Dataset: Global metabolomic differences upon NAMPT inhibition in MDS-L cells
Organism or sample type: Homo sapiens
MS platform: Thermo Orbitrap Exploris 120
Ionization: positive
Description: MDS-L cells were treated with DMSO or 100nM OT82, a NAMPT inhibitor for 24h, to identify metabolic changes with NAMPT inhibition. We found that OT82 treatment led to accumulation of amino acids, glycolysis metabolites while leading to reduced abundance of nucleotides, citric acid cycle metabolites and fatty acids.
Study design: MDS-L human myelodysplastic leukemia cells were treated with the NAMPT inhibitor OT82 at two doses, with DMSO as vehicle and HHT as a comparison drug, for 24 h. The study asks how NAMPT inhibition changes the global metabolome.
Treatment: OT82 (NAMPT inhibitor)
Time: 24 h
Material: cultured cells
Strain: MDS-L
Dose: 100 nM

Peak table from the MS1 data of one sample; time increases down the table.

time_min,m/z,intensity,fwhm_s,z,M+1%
0.80,582.765,7.3e4,1,-,-
0.80,440.825,6.4e4,3,-,-
0.80,420.822,6.2e4,2,-,-
0.80,192.159,6.1e4,5,-,-
0.80,640.724,4.3e4,1,-,-
0.80,593.158,3.0e4,28,-,-
0.80,240.925,4.2e5,2,-,-
0.80,502.825,3.0e5,2,-,-
0.80,204.123,2.3e5,1,-,-
0.80,622.784,1.5e5,2,-,-
0.80,398.840,1.2e5,2,-,-
0.80,323.012,7.5e4,2,-,-
0.80,644.766,7.0e4,2,-,-
0.80,742.743,6.8e4,2,-,-
0.80,518.799,5.8e4,2,-,-
0.80,702.725,4.9e4,1,-,-
0.80,724.707,4.6e4,2,-,-
0.80,616.776,3.7e4,1,-,-
0.80,786.707,3.6e4,2,-,-
0.80,173.165,3.3e4,3,-,-
0.80,283.019,3.0e4,3,-,-
0.80,79.032,2.7e4,2,-,-
0.80,352.055,2.5e5,2,-,-
0.80,480.843,2.0e5,2,-,-
0.80,360.884,1.9e5,2,-,-
0.80,600.802,1.7e5,2,-,-
0.80,100.989,1.4e5,2,-,-
0.80,450.032,9.3e4,1,-,-
0.80,458.861,7.4e4,1,-,-
0.80,202.180,6.5e4,2,-,-
0.80,472.014,4.8e4,2,-,-
0.80,152.071,4.8e4,2,-,-
0.80,72.081,4.7e4,1,-,-
0.80,338.902,4.5e4,1,-,-
0.80,578.820,4.5e4,1,-,-
0.80,698.779,3.9e4,1,-,-
0.80,764.725,3.9e4,3,-,-
0.80,720.761,3.8e4,2,-,-
0.80,119.090,3.7e4,4,-,-
0.80,241.155,3.4e4,1,-,-
0.80,173.021,3.2e4,2,-,-
0.80,140.071,2.9e4,16,-,-
0.80,172.153,2.7e4,44,-,-
0.80,145.026,2.7e4,2,-,-
0.81,150.058,2.6e5,1,-,-
0.81,307.083,1.9e5,2,-,-
0.81,199.180,7.5e4,65,-,-
0.81,79.010,4.4e4,1,-,-
0.81,272.862,4.2e4,5,-,-
0.81,370.839,3.5e4,2,-,-
0.81,194.118,3.1e4,2,-,-
0.81,392.821,3.0e4,5,-,-
0.81,154.086,3.0e4,4,-,-
0.81,313.889,2.6e4,4,-,-
0.81,183.102,2.5e4,11,-,-
0.81,182.081,4.3e5,1,1,10
0.81,176.055,2.4e5,1,-,-
0.81,148.043,2.2e5,2,-,-
0.81,220.019,1.5e5,1,-,-
0.81,198.037,1.3e5,1,-,-
0.81,166.053,1.2e5,1,-,-
0.81,158.045,8.0e4,1,-,-
0.81,165.055,6.8e4,1,-,-
0.81,134.045,6.7e4,2,-,-
0.81,220.118,5.4e4,4,-,-
0.81,339.978,5.0e4,1,-,-
0.81,178.993,4.9e4,2,-,-
0.81,167.079,4.7e4,2,-,-
0.81,79.014,4.5e4,2,-,-
0.81,79.003,4.5e4,2,-,-
0.81,188.035,4.1e4,1,-,-
0.81,130.086,4.0e4,61,-,-
0.81,82.020,3.9e4,2,-,-
0.81,80.028,3.5e4,2,-,-
0.81,293.907,3.1e4,6,-,-
0.81,545.816,3.0e4,4,-,-
0.81,79.037,2.9e4,2,-,-
0.81,79.007,2.8e4,2,-,-
0.81,204.919,2.7e4,4,-,-
0.81,79.005,2.6e4,2,-,-
0.82,88.076,8.6e4,65,-,-
0.82,330.821,4.6e4,5,-,-
0.82,215.016,4.5e4,2,-,-
0.82,231.904,4.4e4,6,-,-
0.82,151.937,3.3e4,9,-,-
0.82,352.803,3.2e4,5,-,-
0.82,79.004,2.9e4,2,-,-
0.82,84.045,1.8e5,66,-,-
0.82,131.930,1.0e5,13,-,-
0.82,268.821,5.1e4,6,-,-
0.82,173.916,3.3e4,4,-,-
0.83,129.055,4.8e4,5,-,-
0.83,228.232,3.0e4,5,-,-
0.84,177.952,3.9e4,9,-,-
0.84,270.818,3.5e4,5,-,-
0.84,201.927,1.2e5,10,-,-
0.84,229.907,9.3e4,9,-,-
0.84,176.952,5.9e4,10,-,-
0.84,151.941,3.4e4,9,-,-
0.84,174.953,1.6e5,13,-,-
0.84,251.889,5.6e4,5,-,-
0.84,133.927,4.1e4,9,-,-
0.84,170.961,3.5e4,13,-,-
0.85,90.008,3.7e4,3,-,-
0.85,428.037,9.3e4,11,-,-
0.86,238.952,5.5e4,16,-,-
0.86,178.949,3.2e4,12,-,-
0.87,149.940,1.0e5,12,-,-
0.87,218.984,5.6e4,23,-,-
0.87,291.907,5.5e4,11,-,-
0.87,168.983,4.0e4,9,-,-
0.87,109.020,3.3e4,12,-,-
0.87,182.029,8.9e4,9,-,-
0.87,127.979,4.9e4,8,-,-
0.87,90.008,4.1e4,1,-,-
0.87,228.899,3.3e4,11,-,-
0.87,450.019,2.9e4,10,-,-
0.88,203.975,4.5e4,6,-,-
0.88,110.522,3.9e4,4,-,-
0.88,145.990,3.0e4,8,-,-
0.88,158.998,3.0e4,7,-,-
0.88,224.948,1.6e5,9,-,-
0.88,106.520,5.4e4,12,-,-
0.88,176.954,4.4e4,6,-,-
0.88,134.039,3.4e4,8,-,-
0.88,177.008,3.2e4,5,-,-
0.89,177.958,5.4e4,22,-,-
0.89,174.957,1.7e5,12,-,-
0.89,175.955,1.1e5,9,-,-
0.89,613.160,5.3e4,2,-,-
0.89,237.955,5.2e4,15,-,-
0.89,134.045,4.3e4,3,-,-
0.89,180.959,3.1e4,11,-,-
0.89,171.959,2.9e4,16,-,-
0.89,148.043,1.6e5,2,-,-
0.89,166.053,1.5e5,2,-,-
0.89,158.045,5.9e4,2,-,-
0.89,150.058,5.2e4,2,-,-
0.89,133.930,3.5e4,9,-,-
0.89,194.938,3.5e4,5,-,-
0.89,252.944,3.3e4,13,-,-
0.90,176.055,1.6e5,2,-,-
0.90,198.037,1.5e5,2,-,-
0.90,90.008,6.9e4,2,-,-
0.90,213.941,5.6e4,13,-,-
0.90,215.016,4.7e4,2,-,-
0.90,236.957,1.4e5,20,-,-
0.90,195.968,9.8e4,19,-,-
0.90,119.001,3.4e4,6,-,-
0.90,195.930,2.8e4,14,-,-
0.90,215.936,2.7e4,9,-,-
0.91,97.515,1.8e5,3,-,-
0.91,140.987,2.9e4,4,-,-
0.91,193.930,2.1e5,19,-,-
0.91,448.291,9.1e4,9,1,26
0.91,101.012,4.6e4,3,-,-
0.91,349.118,3.5e4,2,-,-
0.92,165.055,1.2e5,4,-,-
0.92,211.941,1.1e5,15,-,-
0.92,105.520,5.3e4,17,-,-
0.92,145.097,3.7e4,8,-,-
0.92,212.053,3.3e4,6,-,-
0.92,142.991,3.3e4,15,-,-
0.93,234.957,1.1e5,22,-,-
0.93,129.055,5.9e4,6,-,-
0.93,198.087,3.2e4,3,-,-
0.93,136.076,4.3e4,5,-,-
0.93,190.071,3.9e4,6,-,-
0.94,162.967,6.5e4,50,-,-
0.94,260.391,6.5e4,10,-,-
0.94,184.947,3.6e4,2,-,-
0.94,344.059,5.9e4,6,-,-
0.94,108.001,3.2e4,8,-,-
0.94,519.139,3.1e4,35,-,-
0.94,167.079,3.0e4,5,-,-
0.94,117.006,2.7e4,11,-,-
0.95,120.027,4.1e4,6,-,-
0.95,126.972,2.1e5,13,-,-
0.95,170.982,1.4e5,10,-,-
0.95,162.993,6.2e4,10,-,-
0.95,186.009,4.9e4,9,-,-
0.95,256.904,3.7e4,5,-,-
0.95,255.411,3.3e4,4,-,-
0.95,112.021,2.8e4,10,-,-
0.95,274.388,2.7e4,8,-,-
0.96,142.966,1.5e5,10,-,-
0.96,257.902,1.5e5,15,-,-
0.96,144.982,1.1e5,16,-,-
0.96,107.518,3.1e4,6,-,-
0.97,527.834,3.8e4,9,-,-
0.97,126.987,3.7e4,23,-,-
0.97,110.522,7.0e4,5,-,-
0.97,156.066,3.0e4,58,-,-
0.97,214.939,2.6e4,12,-,-
0.98,322.077,1.1e5,7,-,-
0.98,168.013,8.5e4,11,-,-
0.98,140.996,7.1e4,56,-,-
0.98,173.977,5.4e4,11,-,-
0.98,133.099,2.9e4,8,-,-
0.98,231.019,2.8e4,12,-,-
0.98,144.957,7.7e4,51,-,-
0.98,190.988,2.7e5,11,-,-
0.98,137.988,1.4e5,19,-,-
0.98,238.928,1.3e5,32,-,-
0.98,214.004,1.1e5,13,-,-
0.98,90.009,1.1e5,6,-,-
0.98,101.012,6.4e4,5,-,-
0.98,355.855,5.5e4,5,-,-
0.98,111.044,3.0e4,12,-,-
0.99,69.070,5.7e4,49,-,-
0.99,174.944,4.3e4,7,-,-
0.99,129.018,3.0e4,10,-,-
0.99,305.098,1.2e5,7,-,-
0.99,157.085,2.6e4,5,-,-
1.00,112.520,5.7e4,7,-,-
1.00,92.504,2.8e4,41,-,-
1.00,327.080,7.5e4,7,-,-
1.01,185.983,1.7e5,53,-,-
1.01,261.491,5.2e4,14,-,-
1.01,104.071,4.2e4,60,-,-
1.01,449.791,3.1e4,18,-,-
1.02,90.008,1.1e5,1,-,-
1.02,101.010,4.5e4,5,-,-
1.02,484.828,3.0e4,9,-,-
1.02,90.055,9.7e4,46,-,-
1.02,101.012,7.6e4,4,-,-
1.02,345.894,3.8e4,38,-,-
1.02,150.112,2.6e4,23,-,-
1.03,155.082,2.6e4,11,-,-
1.03,194.118,7.3e4,5,-,-
1.03,87.100,5.3e4,9,-,-
1.04,79.498,3.1e4,19,-,-
1.04,113.035,2.8e4,55,-,-
1.04,109.023,6.8e4,9,-,-
1.04,116.524,2.9e4,23,-,-
1.04,179.991,2.6e4,48,-,-
1.05,129.055,6.2e4,26,-,-
1.05,183.988,3.0e4,6,-,-
1.05,162.058,5.6e4,8,-,-
1.05,168.066,3.5e4,31,-,-
1.05,155.107,2.7e4,56,-,-
1.06,508.828,7.9e4,38,1,20
1.06,218.139,4.6e4,4,-,-
1.06,112.518,3.7e4,6,-,-
1.06,152.995,2.5e4,15,-,-
1.07,91.006,2.5e5,54,-,-
1.07,301.474,5.7e4,29,-,-
1.07,120.027,3.9e4,9,-,-
1.07,183.988,3.0e4,3,-,-
1.07,181.026,1.0e5,8,-,-
1.07,203.008,8.3e4,6,-,-
1.07,104.542,7.5e4,48,-,-
1.07,107.020,4.4e4,5,-,-
1.07,165.983,3.6e4,41,-,-
1.07,110.522,9.5e4,11,-,-
1.07,198.053,3.1e4,6,-,-
1.07,256.264,2.7e4,12,-,-
1.08,116.962,7.7e4,43,-,-
1.08,112.520,6.8e4,4,-,-
1.08,169.977,3.6e4,54,-,-
1.08,226.084,3.0e4,5,-,-
1.09,128.904,1.1e5,56,-,-
1.09,232.980,5.9e4,6,-,-
1.09,88.503,4.1e4,22,-,-
1.10,153.998,6.1e4,12,-,-
1.10,173.078,7.0e4,8,-,-
1.10,116.053,2.7e4,13,-,-
1.11,113.528,1.1e5,53,-,-
1.11,159.113,4.4e4,61,-,-
1.11,112.021,4.2e4,6,-,-
1.11,81.017,3.9e4,4,-,-
1.11,134.973,3.7e4,40,-,-
1.11,153.959,2.7e4,47,-,-
1.11,101.012,6.5e4,5,-,-
1.11,99.056,2.8e4,45,-,-
1.11,181.996,2.8e4,9,-,-
1.12,160.076,3.4e4,6,-,-
1.12,90.009,1.3e5,10,-,-
1.13,109.023,6.7e4,9,-,-
1.13,118.528,2.2e5,55,-,-
1.13,167.999,6.4e4,49,-,-
1.13,131.534,2.8e4,5,-,-
1.13,173.081,2.6e4,21,-,-
1.14,101.012,6.4e4,2,-,-
1.14,100.513,6.3e4,44,-,-
1.14,133.050,3.2e4,40,-,-
1.14,94.546,2.9e4,40,-,-
1.14,139.003,2.6e4,57,-,-
1.14,96.553,2.8e4,9,-,-
1.14,172.097,2.7e4,57,-,-
1.15,167.013,1.1e5,58,-,-
1.15,120.027,3.3e4,3,-,-
1.15,210.933,1.1e5,34,-,-
1.15,114.027,3.7e4,9,-,-
1.15,183.988,3.0e4,5,-,-
1.16,123.040,3.4e4,48,-,-
1.16,228.943,2.8e4,27,-,-
1.16,136.062,8.9e4,57,-,-
1.16,238.431,6.2e4,15,-,-
1.16,181.988,4.1e4,48,-,-
1.16,201.973,3.7e4,41,-,-
1.16,319.955,3.6e4,4,-,-
1.16,170.488,2.7e4,12,-,-
1.16,175.942,3.0e5,19,-,-
1.16,231.916,1.8e5,4,-,-
1.16,266.883,8.6e4,3,-,-
1.16,101.012,5.6e4,2,-,-
1.16,230.918,4.0e4,5,-,-
1.16,148.958,3.7e4,3,-,-
1.16,156.102,2.7e4,57,-,-
1.16,170.469,2.5e4,10,-,-
1.17,131.974,2.1e5,53,-,-
1.17,68.994,8.4e4,39,-,-
1.17,93.034,2.9e4,24,-,-
1.17,256.938,2.6e4,28,-,-
1.17,110.522,9.5e4,2,-,-
1.17,189.959,4.2e4,32,-,-
1.17,125.964,2.8e4,38,-,-
1.17,184.947,2.7e4,10,-,-
1.18,97.534,3.3e4,6,-,-
1.18,119.030,2.6e4,6,-,-
1.19,146.053,4.7e4,56,-,-
1.19,69.994,2.6e4,8,-,-
1.19,102.509,5.0e4,43,-,-
1.20,143.997,9.0e4,56,-,-
1.20,82.022,4.2e4,16,-,-
1.20,183.988,3.1e4,3,-,-
1.21,112.520,5.9e4,2,-,-
1.21,259.154,4.5e4,59,-,-
1.21,102.553,3.9e4,38,-,-
1.21,121.065,4.6e5,57,-,-
1.21,157.086,2.6e4,14,-,-
1.22,101.012,6.6e4,3,-,-
1.22,171.100,2.9e4,32,-,-
1.22,96.553,2.9e4,31,-,-
1.23,91.028,1.3e5,20,-,-
1.23,90.009,1.3e5,12,-,-
1.23,110.542,1.2e5,46,-,-
1.23,143.040,9.7e4,44,-,-
1.23,297.242,3.0e4,59,-,-
1.23,271.227,5.0e4,60,-,-
1.23,111.044,3.2e4,11,-,-
1.24,112.520,6.7e4,7,-,-
1.25,73.532,1.4e5,24,-,-
1.25,110.522,8.5e4,1,-,-
1.25,252.886,3.3e4,8,-,-
1.25,173.081,3.2e4,2,-,-
1.26,145.035,9.7e4,52,-,-
1.26,369.352,4.6e4,59,-,-
1.26,183.988,3.1e4,3,-,-
1.26,177.477,3.7e4,30,-,-
1.27,77.999,1.8e5,43,-,-
1.27,83.536,1.1e5,36,-,-
1.27,120.027,4.1e4,14,-,-
1.27,110.522,8.3e4,1,-,-
1.27,101.012,6.7e4,3,-,-
1.27,132.004,4.1e4,43,-,-
1.28,99.013,9.1e4,52,-,-
1.28,85.065,3.1e4,29,-,-
1.28,199.996,3.0e4,44,-,-
1.28,112.021,2.6e4,6,-,-
1.28,149.045,2.6e4,31,-,-
1.29,331.916,2.7e4,53,-,-
1.29,223.064,1.1e5,51,-,-
1.29,88.023,1.0e5,35,-,-
1.29,289.966,4.8e4,23,-,-
1.30,343.212,3.7e5,67,-,-
1.30,135.907,5.3e4,43,-,-
1.30,110.522,7.1e4,3,-,-
1.30,299.062,4.2e4,50,-,-
1.30,197.993,3.4e4,29,-,-
1.31,467.801,2.3e5,37,1,20
1.31,125.986,2.1e5,57,-,-
1.31,119.528,1.3e5,55,-,-
1.31,184.961,7.8e4,38,-,-
1.31,182.962,5.3e4,54,-,-
1.31,79.997,3.2e4,49,-,-
1.31,170.469,2.8e4,16,-,-
1.31,485.812,2.6e5,35,-,-
1.31,156.966,2.6e5,39,-,-
1.31,130.905,9.1e4,57,-,-
1.31,317.900,6.8e4,13,-,-
1.31,299.889,5.1e4,12,-,-
1.31,112.976,2.6e4,23,-,-
1.31,304.892,2.6e4,20,-,-
1.31,185.989,2.6e4,31,-,-
1.31,200.991,2.6e4,15,-,-
1.32,186.981,1.5e5,55,-,-
1.32,254.949,9.0e4,34,-,-
1.32,130.008,7.6e4,48,-,-
1.32,187.960,5.8e4,32,-,-
1.32,483.817,5.0e4,8,-,-
1.32,465.806,4.9e4,13,-,-
1.32,99.081,3.1e4,53,-,-
1.32,249.957,2.5e4,8,-,-
1.32,87.081,4.5e5,46,1,5
1.32,180.990,4.1e4,41,-,-
1.32,481.817,3.7e4,14,-,-
1.32,466.817,3.2e4,11,-,-
1.33,114.972,3.6e5,45,-,-
